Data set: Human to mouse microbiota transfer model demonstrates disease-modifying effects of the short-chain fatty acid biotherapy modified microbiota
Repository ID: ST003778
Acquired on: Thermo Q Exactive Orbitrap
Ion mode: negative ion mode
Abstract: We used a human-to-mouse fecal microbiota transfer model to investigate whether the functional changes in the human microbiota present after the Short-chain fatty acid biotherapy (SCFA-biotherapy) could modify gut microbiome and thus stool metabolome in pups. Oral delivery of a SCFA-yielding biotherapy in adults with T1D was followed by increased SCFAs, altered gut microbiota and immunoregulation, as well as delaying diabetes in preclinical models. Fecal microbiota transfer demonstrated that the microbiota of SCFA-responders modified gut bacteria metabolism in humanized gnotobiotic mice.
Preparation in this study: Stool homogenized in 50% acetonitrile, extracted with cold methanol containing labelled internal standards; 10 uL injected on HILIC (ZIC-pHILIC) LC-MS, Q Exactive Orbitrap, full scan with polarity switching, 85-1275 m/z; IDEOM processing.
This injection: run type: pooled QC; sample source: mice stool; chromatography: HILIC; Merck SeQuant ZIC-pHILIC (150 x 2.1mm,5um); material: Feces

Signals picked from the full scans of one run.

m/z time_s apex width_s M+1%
320.0777 300 4.8e5 10 -
201.0769 300 3.9e5 6 -
355.2851 300 3.7e5 5 -
303.0896 301 2.0e6 19 -
311.0772 301 1.2e6 25 -
304.1340 301 1.0e6 19 -
365.1356 301 9.8e5 26 -
281.0670 301 9.3e5 14 -
429.1994 301 6.9e5 9 -
501.3579 301 6.1e5 36 -
227.1398 301 5.8e5 14 -
483.3115 301 5.2e5 22 -
230.1031 301 5.2e5 43 -
365.0870 301 5.0e5 30 -
387.1778 301 4.4e5 10 -
252.0599 302 1.1e6 22 -
270.0976 302 8.5e5 36 -
399.1931 302 6.7e5 22 -
406.1980 302 6.6e5 22 -
209.0457 302 6.3e5 32 -
359.1459 302 3.2e5 12 -
336.1086 302 7.9e5 15 -
297.0408 302 7.5e5 51 -
267.0874 302 6.8e5 28 -
304.0690 302 6.4e5 34 -
334.0935 302 6.1e5 23 -
280.1188 302 5.6e5 32 -
449.1088 302 4.8e5 25 -
153.0557 302 4.7e5 53 -
606.4086 302 4.7e5 36 -
241.1079 302 4.6e5 44 -
232.0626 302 4.5e5 35 -
347.1359 303 2.2e6 25 27
257.1387 303 2.1e6 20 -
131.0713 303 2.0e6 35 -
283.0823 303 8.6e5 30 -
480.3094 303 5.4e5 8 -
436.2829 303 4.2e5 31 -
159.1026 303 4.2e5 15 -
167.0201 303 3.5e5 16 -
209.0821 304 1.2e6 23 -
299.0562 304 6.9e5 68 -
556.3252 304 6.4e5 26 -
351.1083 304 6.1e5 9 -
292.0830 304 5.6e5 25 -
315.0992 304 5.3e5 11 -
366.1182 304 4.7e5 15 -
197.0819 304 3.9e5 26 -
269.1028 305 8.3e5 21 -
269.0302 305 3.2e5 5 -
216.0875 305 3.2e5 10 -
259.1302 306 8.0e5 30 -
322.1297 306 6.4e5 17 -
169.0870 306 4.4e5 10 -
314.1088 306 3.8e5 11 -
320.1140 307 8.1e5 17 -
195.0664 307 4.0e5 24 -
545.1284 307 3.8e5 21 -
308.0772 307 3.8e5 8 -
394.1133 307 3.5e5 8 -
354.1733 307 3.5e5 5 -
265.1198 307 3.0e5 5 -
372.2149 308 6.2e5 29 -
242.0669 308 4.7e5 13 -
380.1819 308 4.2e5 33 -
346.0940 308 3.6e5 5 -
231.1239 308 3.5e5 6 -
236.0923 308 3.1e5 19 -
393.0828 308 2.9e5 6 -
258.0848 309 7.8e5 70 -
392.1812 309 4.8e5 25 -
301.1643 310 4.6e5 26 -
477.1968 310 4.5e5 9 -
352.1039 310 4.1e5 36 -
327.2168 310 4.1e5 44 -
315.0520 310 3.6e5 13 -
301.0735 310 3.2e5 7 -
328.1524 311 4.4e5 37 -
359.1248 311 4.3e5 30 -
549.2378 311 3.6e5 8 -
225.1607 311 3.1e5 8 -
377.2180 312 6.1e5 33 -
331.1515 312 3.4e5 8 -
373.1868 312 3.3e5 8 -
365.1958 312 3.5e5 16 -
199.1338 312 3.2e5 12 -
164.0353 312 3.1e5 19 -
179.0348 313 1.8e6 30 -
242.0906 313 6.4e5 40 -
554.1398 313 6.2e5 28 -
517.3530 313 5.5e5 54 -
324.1087 313 5.4e5 36 -
201.0768 313 5.1e5 25 -
292.1190 313 4.5e5 17 -
345.1671 313 4.1e5 10 -
312.1080 313 4.0e5 18 -
263.1287 313 3.5e5 28 -
313.1649 313 3.4e5 7 -
304.6150 314 4.4e5 25 -
351.1082 314 4.0e5 11 -
